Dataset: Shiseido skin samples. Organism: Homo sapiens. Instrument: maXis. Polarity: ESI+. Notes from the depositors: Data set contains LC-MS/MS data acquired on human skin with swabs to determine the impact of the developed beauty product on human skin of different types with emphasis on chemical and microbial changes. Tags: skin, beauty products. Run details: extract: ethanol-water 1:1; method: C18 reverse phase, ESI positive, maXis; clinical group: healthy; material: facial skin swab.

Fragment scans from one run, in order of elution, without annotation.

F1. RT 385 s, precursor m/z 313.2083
- Strong [>30%]: 139.1459; 149.0589; 223.2064; 253.9110; 263.0558; 297.1348; 297.2393; 302.9499; 311.3486
- Medium [5-30%]: 175.1441; 302.2517

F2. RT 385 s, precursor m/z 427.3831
- Strong [>30%]: 324.3252
- Medium [5-30%]: 325.3282; 427.3877

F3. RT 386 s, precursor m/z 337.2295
- Strong [>30%]: 337.2325
- Medium [5-30%]: 137.1433; 213.1924; 224.9297; 229.1364; 234.8862; 291.1178; 309.8966; 316.1771; 318.1716; 320.9030; 326.9160; 335.1611
- Weak [<5%]: 286.7350

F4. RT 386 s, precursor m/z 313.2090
- Strong [>30%]: 313.2125
- Medium [5-30%]: 107.0843; 188.9682; 205.2014; 219.0992; 223.2015; 255.2309; 276.8614; 279.2344; 295.2104; 297.2398; 309.1887
- Weak [<5%]: 221.0705

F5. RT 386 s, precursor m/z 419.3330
- Strong [>30%]: 107.0824; 215.1796; 232.0878; 262.1170; 265.0621; 275.8525; 278.8600; 284.2800; 299.2652; 318.0834; 333.0211; 368.8751; 370.8656; 379.2085; 380.1809; 394.4521; 412.0291; 415.2993

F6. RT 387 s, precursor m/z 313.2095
- Strong [>30%]: 313.2125
- Medium [5-30%]: 199.1363; 235.1483; 245.1096; 311.3140; 311.3438
- Weak [<5%]: 258.9646

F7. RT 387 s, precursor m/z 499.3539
- Strong [>30%]: 153.0880; 177.1101; 191.1261; 210.0784; 217.0975; 311.3146; 359.2036; 438.9936; 459.1463; 480.2183; 497.2618; 497.3571
- Medium [5-30%]: 291.8899; 360.8577; 418.0050; 433.1458; 457.2114; 497.7382

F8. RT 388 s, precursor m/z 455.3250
- Strong [>30%]: 95.0477; 165.0899; 175.0820; 193.1517; 251.2202; 321.0240; 348.1574; 350.3515; 353.1701; 353.2925; 369.3842; 375.2310; 410.2534; 413.8543; 445.3566; 452.3704; 453.2260; 453.3612

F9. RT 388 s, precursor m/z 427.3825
- Strong [>30%]: 324.3252
- Medium [5-30%]: 325.3281; 427.3875

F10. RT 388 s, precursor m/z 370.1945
- Strong [>30%]: 149.0228
- Medium [5-30%]: 121.0276; 150.0248; 167.0354; 233.1211; 268.0928; 286.3329; 368.3878
- Weak [<5%]: 107.0667; 107.0802; 149.0516; 189.0558; 206.1283; 305.8618

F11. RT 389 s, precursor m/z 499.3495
- Strong [>30%]: 89.0611; 107.0708; 133.0842; 169.1926; 177.1049; 178.1139; 188.1060; 228.0904; 272.8883; 320.1812; 328.3324; 442.4476; 477.2940; 497.7431; 499.3547
- Medium [5-30%]: 229.1743; 233.0710; 239.1411

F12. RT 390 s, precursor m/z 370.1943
- Strong [>30%]: 149.0223
- Medium [5-30%]: 85.1026; 150.0257; 167.0291; 233.1181; 252.1828; 253.8248; 263.8643; 268.0965; 283.2643; 355.1647; 368.3133; 368.3937
- Weak [<5%]: 189.9075; 222.1755; 274.9335; 351.1437

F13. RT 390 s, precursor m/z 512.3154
- Strong [>30%]: 327.1972; 507.4932; 512.3174
- Medium [5-30%]: 123.1208; 125.0962; 189.0430; 227.2025; 243.1143; 252.8581; 264.1640; 264.8427; 283.1603; 299.2007; 336.9796; 386.8785; 387.8565; 405.9836; 509.9566

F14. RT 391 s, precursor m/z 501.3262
- Strong [>30%]: 89.0585; 144.0741; 161.0615; 177.7858; 221.1293; 227.2105; 233.0682; 236.1328; 305.1967; 355.2177; 399.1569; 404.8597; 425.2787; 446.8576; 462.4540; 482.3605; 499.3772; 499.4512

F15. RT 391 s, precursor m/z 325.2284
- Strong [>30%]: 325.2322
- Medium [5-30%]: 301.1680
- Weak [<5%]: 137.1019; 174.9939; 189.1625; 213.1821; 229.0353; 231.9343; 265.1540; 270.0697; 272.1584; 294.8962; 301.1362; 303.1952; 304.2093; 306.1165; 323.0421; 323.2454

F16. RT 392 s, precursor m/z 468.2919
- Strong [>30%]: 468.2910
- Medium [5-30%]: 133.0845; 160.0403; 205.0384; 252.0881; 253.1534; 284.1828; 316.2221; 333.1909; 387.2122; 415.9462; 434.1711; 443.1605; 451.3611; 453.1887; 466.2995; 466.3354; 466.3857

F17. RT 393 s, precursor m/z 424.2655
- Strong [>30%]: 98.1065; 195.0500; 221.1309; 240.1519; 299.1573; 303.3661; 310.9020; 311.9984; 314.3522; 324.3160; 341.2253; 369.2796; 394.8628; 421.2454; 422.3121
- Medium [5-30%]: 333.1320; 407.3272; 421.7577

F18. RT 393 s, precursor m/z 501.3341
- Strong [>30%]: 227.1979; 501.3400
- Medium [5-30%]: 255.2282; 499.4594
- Weak [<5%]: 94.0744; 95.0858; 99.9859; 109.0993; 178.1131; 228.2070; 251.1152; 275.2042; 331.3903; 338.8911; 433.8076; 437.0507; 461.9955; 474.7994

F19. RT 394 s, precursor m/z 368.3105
- Strong [>30%]: 322.3085; 368.3151
- Medium [5-30%]: 107.0702; 109.1005; 112.1095; 173.0743; 211.2003; 228.2305; 305.1707; 352.3129
- Weak [<5%]: 268.9143; 285.1048; 297.1379; 301.1447; 320.2885; 323.3249

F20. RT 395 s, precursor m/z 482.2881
- Strong [>30%]: 227.1992; 255.2298; 306.3315; 465.3680
- Medium [5-30%]: 89.0598; 95.0894; 214.1538; 227.0569; 228.2095; 283.8921; 290.8937; 333.1985; 337.1418; 351.1794; 396.7050; 416.1903; 469.7515; 479.2821

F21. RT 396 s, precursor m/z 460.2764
- Strong [>30%]: 110.1035; 173.0962; 208.0603; 216.1277; 220.1338; 227.2036; 228.2127; 289.2166; 434.7853; 458.3170; 460.2737
- Medium [5-30%]: 297.0402; 353.9237; 359.2398; 385.2393; 414.2303; 428.0610; 439.3546

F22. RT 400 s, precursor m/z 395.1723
- Strong [>30%]: 209.1041; 289.2070; 315.2171
- Medium [5-30%]: 119.0872; 137.1312; 158.9970; 211.0504; 251.1628; 261.2368; 261.8480; 269.1833; 271.1935; 272.2069; 285.1774; 287.1988; 316.2238; 333.1900; 377.1786

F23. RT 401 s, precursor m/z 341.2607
- Strong [>30%]: 85.0995; 141.1615; 161.0240; 185.0250; 200.2351; 244.9185; 248.9114; 249.1640; 279.0663; 321.2289
- Medium [5-30%]: 331.2483; 339.3876

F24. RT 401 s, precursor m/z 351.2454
- Strong [>30%]: 351.2504
- Medium [5-30%]: 101.0595; 331.4028; 349.1778
- Weak [<5%]: 101.1131; 205.1953; 206.8814; 233.0518; 235.1712; 270.9198; 277.1198; 282.9246; 306.9319; 330.9891; 331.3042; 332.3090; 333.2961; 349.1367

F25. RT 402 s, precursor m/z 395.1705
- Strong [>30%]: 395.1762
- Medium [5-30%]: 239.9705; 252.1705; 253.1533; 264.1987; 268.8316; 271.2025; 287.1891; 297.2060; 307.2137; 313.2042; 315.2197; 316.2186; 318.2495; 333.2305; 351.2358; 367.2052; 377.1745

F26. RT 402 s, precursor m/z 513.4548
- Strong [>30%]: 513.4617
- Medium [5-30%]: 392.3608; 424.3770; 481.4365; 482.4391
- Weak [<5%]: 90.0914; 364.3576; 388.2732; 391.3690; 393.3550; 425.3810; 463.4213; 463.4416; 472.9558; 495.4444; 511.1263; 511.3295

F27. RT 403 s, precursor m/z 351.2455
- Strong [>30%]: 351.2486
- Medium [5-30%]: 145.1023; 246.1083; 308.9077; 309.2678; 310.1709; 349.1958
- Weak [<5%]: 291.2345; 309.1401; 341.3921; 342.1446; 349.3876

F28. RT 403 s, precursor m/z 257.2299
- Strong [>30%]: 90.0946; 225.2117
- Medium [5-30%]: 91.0920; 164.0539; 168.1433; 199.0337; 210.8639; 238.2148; 241.2285; 252.2317

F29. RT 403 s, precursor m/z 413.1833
- Strong [>30%]: 289.2041; 395.1792; 413.1881
- Medium [5-30%]: 112.9928; 151.0826; 185.0521; 235.1349; 253.1956; 255.9689; 267.1766; 288.9200; 311.1763; 331.1884; 333.2203; 373.9478; 377.1664; 386.9934; 397.1798

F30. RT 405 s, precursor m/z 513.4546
- Strong [>30%]: 481.4335; 513.4617
- Medium [5-30%]: 392.3490; 424.3773; 482.4351; 511.3071
- Weak [<5%]: 133.0802; 161.1260; 202.0874; 287.1834; 292.9075; 311.2038; 391.3644; 393.3587; 397.2693; 425.3823; 449.3968; 495.4531

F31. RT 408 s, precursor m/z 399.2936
- Strong [>30%]: 339.2658
- Medium [5-30%]: 271.2418; 303.2905; 312.2917; 340.2692; 397.2899
- Weak [<5%]: 324.3178; 340.2215; 359.2538; 362.0051; 379.2195; 397.2189

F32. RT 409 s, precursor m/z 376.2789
- Strong [>30%]: 81.0787; 122.1045; 136.0876; 173.0433; 225.0673; 257.1181; 261.9244; 269.1154; 299.2711; 303.3660; 307.2001; 320.3334; 336.8638; 368.3712
- Medium [5-30%]: 369.9753

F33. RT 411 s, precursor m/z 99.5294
- Strong [>30%]: 79.0192; 88.0207
- Medium [5-30%]: 76.0193; 88.0609; 88.1219

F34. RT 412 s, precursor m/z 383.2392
- Strong [>30%]: 107.0707
- Medium [5-30%]: 125.0782; 135.1249; 187.0253; 205.0362; 225.2220; 242.2473; 250.1364; 263.0761; 282.1168; 293.1760; 303.2890; 336.3311; 338.3256; 363.3215
- Weak [<5%]: 120.0643

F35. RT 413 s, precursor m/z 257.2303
- Strong [>30%]: 90.0912; 225.2071
- Medium [5-30%]: 95.0823; 121.1006; 210.1844; 222.1496; 238.2217; 239.1504; 240.2163; 241.2190; 252.2300; 253.2313
- Weak [<5%]: 164.9216; 167.0751; 172.1157; 231.0565; 239.2234; 241.7281

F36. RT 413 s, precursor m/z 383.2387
- Strong [>30%]: 107.0700; 187.0217; 303.2891
- Medium [5-30%]: 117.0893; 127.1453; 167.1008; 189.0199; 205.0330; 219.2042; 242.2569; 263.2808; 277.1028; 315.1813; 338.3241; 360.1843; 364.8543; 368.8718; 381.2818

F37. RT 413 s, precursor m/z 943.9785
- Strong [>30%]: 169.1180; 229.9178; 310.2834; 311.2953; 409.2776; 433.1454; 495.9836; 519.2405; 536.5779; 650.7222; 674.5768; 708.6247; 729.1735; 840.5121; 850.2856; 921.1904; 934.9838; 938.0391

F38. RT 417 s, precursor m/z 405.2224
- Strong [>30%]: 325.2691
- Medium [5-30%]: 111.0782; 113.0764; 210.9357; 215.1801; 235.8974; 242.2129; 253.1810; 293.1761; 326.2720; 326.3842; 346.2089; 355.8429; 359.2479; 366.1226; 368.8835; 387.2352; 393.2160

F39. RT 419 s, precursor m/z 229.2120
- Strong [>30%]: 229.2149
- Medium [5-30%]: 93.0695; 103.0762; 117.0902; 136.1155; 145.1271; 163.1485; 187.1701; 209.1866; 213.9796

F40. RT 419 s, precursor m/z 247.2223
- Strong [>30%]: 229.2153; 230.2195; 247.2233
- Medium [5-30%]: 89.0622; 124.0883; 152.9881; 159.1170; 159.1374; 161.0085; 212.1397; 229.1688
- Weak [<5%]: 185.1468; 234.0818

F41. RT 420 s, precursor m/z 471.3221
- Strong [>30%]: 121.1052; 155.1079; 177.1620; 196.0843; 245.1471; 269.2418; 274.2283; 391.2887; 396.9423; 398.3313; 431.0483; 435.2757; 437.3835; 469.2854

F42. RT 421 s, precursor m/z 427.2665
- Strong [>30%]: 151.0955; 347.3190; 348.3227
- Medium [5-30%]: 119.0823; 133.0849; 141.0319; 152.1003; 157.1238; 173.1287; 187.0853; 218.0978; 263.1285; 277.1247; 299.8467; 325.2160; 343.2138; 389.2104; 425.2747

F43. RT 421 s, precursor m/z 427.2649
- Strong [>30%]: 151.0943; 347.3147
- Medium [5-30%]: 133.0882; 135.1116; 139.1535; 151.1311; 322.8815; 347.3569; 348.3188; 349.3208
- Weak [<5%]: 89.0614; 111.1145; 290.8936; 347.2721; 416.2200

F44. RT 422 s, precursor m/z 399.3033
- Strong [>30%]: 399.3048
- Medium [5-30%]: 149.0239; 311.2945; 397.2617
- Weak [<5%]: 138.0823; 147.1181; 149.0934; 182.0582; 203.1739; 266.0781; 267.0810; 273.1919; 296.2903; 343.7424; 360.2634; 391.0305; 395.2274; 397.3900

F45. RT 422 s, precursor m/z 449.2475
- Strong [>30%]: 369.2950; 370.2988
- Weak [<5%]: 447.2834

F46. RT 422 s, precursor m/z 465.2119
- Strong [>30%]: 369.2985; 403.2687; 465.2177
- Medium [5-30%]: 135.1219; 255.2338; 271.1917; 287.1923; 289.2038; 312.3014; 315.2209; 316.2211; 333.2267; 341.2286; 359.2484; 383.3174; 387.2968; 404.2740; 436.2560

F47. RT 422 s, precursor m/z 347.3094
- Strong [>30%]: 89.0602; 151.0944; 302.1797
- Medium [5-30%]: 86.1046; 152.1037; 239.8750; 299.9107; 307.1663; 313.2857; 320.9068; 321.9054; 327.2704; 328.3442; 331.3081
- Weak [<5%]: 226.8492

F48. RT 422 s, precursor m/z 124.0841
- Strong [>30%]: 124.0874
- Medium [5-30%]: 123.0978; 124.0386; 124.4740

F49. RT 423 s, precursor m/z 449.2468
- Strong [>30%]: 369.2949
- Medium [5-30%]: 370.2979; 449.2470

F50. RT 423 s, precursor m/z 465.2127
- Strong [>30%]: 271.1912; 287.1857; 289.2053; 359.2527; 369.2974; 377.2635; 403.2631; 403.2978; 404.2673; 449.2572
- Medium [5-30%]: 251.0809; 297.2042; 307.2192; 360.2527; 383.2470; 385.2624; 401.2524; 445.3689

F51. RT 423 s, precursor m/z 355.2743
- Strong [>30%]: 355.2794
- Medium [5-30%]: 111.1120; 119.0918; 141.1301; 166.1685; 183.1370; 245.2326; 258.9250; 263.2365; 296.1061; 300.1727; 313.1986; 313.2898; 338.8806; 353.2290; 353.2689

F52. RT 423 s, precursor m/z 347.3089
- Strong [>30%]: 151.0947
- Medium [5-30%]: 143.9755; 233.0603; 245.2160; 253.2377; 262.9775; 269.1728; 302.0186; 347.3100

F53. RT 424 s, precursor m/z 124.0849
- Strong [>30%]: 124.0868
- Medium [5-30%]: 107.0561

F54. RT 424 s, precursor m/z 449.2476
- Strong [>30%]: 369.2961
- Medium [5-30%]: 264.9957; 370.3035; 449.2491
- Weak [<5%]: 371.3839

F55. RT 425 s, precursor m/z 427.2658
- Strong [>30%]: 151.0943; 347.3141
- Medium [5-30%]: 89.0650; 133.0867; 139.1423; 186.9389; 191.1695; 197.2183; 203.1818; 206.9941; 249.8060; 324.3235; 325.3362; 348.3165; 367.1896; 390.8297; 406.0501; 410.0253

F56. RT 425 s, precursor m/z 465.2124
- Strong [>30%]: 385.2715; 465.2162
- Medium [5-30%]: 175.1443; 184.0979; 253.1796; 254.1840; 269.1778; 271.1900; 275.1382; 289.2007; 293.8540; 315.2229; 359.2421; 369.2944; 379.1006; 386.2620; 404.2783; 446.8714

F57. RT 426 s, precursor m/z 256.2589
- Strong [>30%]: 219.2117; 237.2189; 256.2621
- Medium [5-30%]: 85.0659; 94.0717; 97.0989; 107.0841; 115.0724; 121.1038; 133.0920; 136.1179; 149.1305; 157.1184; 171.1351; 191.9971; 197.1775; 213.1873; 240.0878

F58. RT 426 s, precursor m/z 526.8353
- Strong [>30%]: 255.2308
- Medium [5-30%]: 97.0977; 99.1108; 133.0843; 136.0466; 195.0974; 256.2350; 293.2094; 308.9122; 314.2089; 315.2153; 327.2351; 378.0998; 445.2679; 465.2162; 471.2333; 504.9808; 509.2388

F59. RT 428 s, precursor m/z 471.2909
- Strong [>30%]: 195.1235; 391.3414
- Medium [5-30%]: 89.0631; 108.0982; 112.1194; 133.0850; 225.2107; 239.2286; 281.2501; 283.1773; 285.2864; 307.2615; 309.1707; 353.2209; 373.2086; 392.3419; 393.3359; 454.1470

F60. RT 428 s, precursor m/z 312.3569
- Strong [>30%]: 312.3616
- Medium [5-30%]: 293.1795
- Weak [<5%]: 85.0989; 155.1113; 178.0574; 213.0505; 270.1304; 275.2632; 295.2662; 307.2487; 308.0214; 310.7403

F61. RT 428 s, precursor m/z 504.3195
- Strong [>30%]: 255.2317; 501.3770; 502.3773
- Medium [5-30%]: 97.1012; 103.0762; 177.1072; 209.1512; 249.0080; 254.1418; 256.2324; 319.1839; 417.2174; 435.8948; 466.7063; 467.0170; 471.9933; 487.3580; 504.3173

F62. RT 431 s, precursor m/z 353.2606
- Strong [>30%]: 80.9474; 116.9909; 199.0264; 204.1240; 217.0774; 218.0441; 219.0306; 254.8810; 273.1269; 291.2294; 311.1811; 311.2096; 311.6889; 313.1765; 329.1999; 331.1512; 331.2194; 350.0772

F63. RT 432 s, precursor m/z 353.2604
- Strong [>30%]: 135.1161; 159.1004; 261.2168; 294.1827; 295.1891; 313.1743; 313.2045; 317.2443; 329.1715; 329.2118; 331.2289; 331.2995; 331.3228; 343.6552; 349.2388
- Medium [5-30%]: 263.2291; 271.1874; 349.2231

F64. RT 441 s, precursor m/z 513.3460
- Strong [>30%]: 89.0633; 283.2616; 397.2723; 455.3071
- Medium [5-30%]: 167.0664; 188.9120; 228.1614; 301.1767; 301.2557; 321.2063; 353.2399; 395.2293; 432.4710; 439.2625; 456.3173; 456.3893; 510.8029; 511.3717

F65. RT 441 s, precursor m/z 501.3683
- Strong [>30%]: 501.3728
- Medium [5-30%]: 205.1517; 265.2554; 283.2664; 308.2593; 312.1181; 324.9837; 352.0150; 367.8430; 383.3208; 481.8078; 498.3396; 498.3755; 499.1586; 499.2668; 499.3674
- Weak [<5%]: 219.0702; 454.2198

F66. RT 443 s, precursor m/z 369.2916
- Strong [>30%]: 146.9690; 222.9465; 353.2091; 367.3420
- Medium [5-30%]: 262.2624; 310.2313; 325.2511; 326.8879; 329.1785; 350.8130; 364.8283; 367.2884

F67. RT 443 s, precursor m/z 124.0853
- Strong [>30%]: 124.0851
- Medium [5-30%]: 95.0504

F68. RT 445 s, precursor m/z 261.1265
- Strong [>30%]: 261.1294
- Medium [5-30%]: 137.1261; 174.9024; 177.1404; 202.1337; 225.1388; 254.9025
- Weak [<5%]: 250.1251

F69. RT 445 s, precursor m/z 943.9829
- Strong [>30%]: 943.9879
- Medium [5-30%]: 105.0716; 310.2017; 325.3158; 384.7334; 441.1323; 450.2671; 452.3213; 584.7475; 620.7810; 797.1486; 802.5133; 808.5393; 866.9160; 867.1020; 939.6231; 940.6179; 941.6245

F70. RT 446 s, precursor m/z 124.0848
- Strong [>30%]: 124.0842
- Medium [5-30%]: 97.1027; 107.0287

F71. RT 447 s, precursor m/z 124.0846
- Strong [>30%]: 124.0876
- Medium [5-30%]: 123.0557; 123.0899; 123.9631; 124.0304

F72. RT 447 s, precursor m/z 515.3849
- Strong [>30%]: 183.0945; 309.2880; 513.3531; 513.4537
- Medium [5-30%]: 314.2350; 338.8661; 349.2387; 379.2798; 380.8438; 381.1361; 386.2464; 391.3133; 429.7862; 479.3326; 481.3894; 487.3058; 496.7942; 497.3384

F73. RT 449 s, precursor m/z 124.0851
- Strong [>30%]: 124.0869
- Medium [5-30%]: 123.0894; 124.0399

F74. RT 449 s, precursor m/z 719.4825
- Strong [>30%]: 719.4871
- Weak [<5%]: 134.0900; 219.1193; 286.2088; 301.2115; 338.9900; 359.2145; 362.1632; 372.2157; 390.9812; 444.7589; 464.2497; 481.9602; 579.3883; 657.3895; 704.4940; 710.3522; 716.4591
